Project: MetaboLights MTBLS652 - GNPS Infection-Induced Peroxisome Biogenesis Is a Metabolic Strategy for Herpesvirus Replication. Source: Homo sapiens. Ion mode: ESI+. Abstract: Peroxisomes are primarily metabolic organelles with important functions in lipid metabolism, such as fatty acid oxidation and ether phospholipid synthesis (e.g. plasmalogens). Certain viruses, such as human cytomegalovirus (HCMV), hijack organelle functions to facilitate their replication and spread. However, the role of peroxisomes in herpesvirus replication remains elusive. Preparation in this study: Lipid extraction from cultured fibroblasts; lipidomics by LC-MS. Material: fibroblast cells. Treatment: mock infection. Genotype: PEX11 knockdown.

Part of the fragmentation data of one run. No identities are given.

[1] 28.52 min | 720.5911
478.0201	148
482.1888	999
536.8235	94
537.4727	48
578.2704	184
579.1226	86
630.9074	59
701.4196	54

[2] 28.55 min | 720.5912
464.2518	106
478.2405	95
482.1938	999
532.9976	51
537.2996	198
578.3459	178
579.3763	108
675.1649	76
701.3438	55

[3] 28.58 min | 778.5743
294.2032	145
364.1167	45
387.1304	297
392.1251	999
418.1201	53
760.2494	92

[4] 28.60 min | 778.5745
294.2113	153
387.1514	305
392.1321	999
418.1089	55
760.2394	100

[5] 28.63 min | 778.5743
294.2082	152
387.1447	302
392.1210	999
418.1282	44
760.2473	90

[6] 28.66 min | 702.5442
266.1549	115
313.1420	66
339.1311	205
364.1072	999
390.0818	477
392.1246	232
684.2396	132

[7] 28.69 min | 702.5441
266.1484	109
313.1261	70
339.1190	227
364.1255	999
390.1062	480
392.1219	256
684.2682	127

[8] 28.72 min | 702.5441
266.1603	116
313.1397	66
339.1240	214
364.0998	999
390.1200	465
392.1389	248
684.2749	134

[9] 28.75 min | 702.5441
266.1384	116
313.1393	64
339.1037	200
364.0908	999
390.0941	456
392.1245	252
684.2780	127

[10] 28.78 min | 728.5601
292.2166	81
339.1375	172
364.1572	145
365.1541	42
390.1238	999
392.1498	155
710.2678	94

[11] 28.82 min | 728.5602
292.1839	83
339.1411	163
364.1212	182
365.1857	43
390.1058	999
392.1277	194
710.2665	104

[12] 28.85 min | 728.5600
292.1773	77
337.1385	45
339.1247	169
364.1107	238
365.1806	65
390.1081	999
392.1318	251
710.2309	115
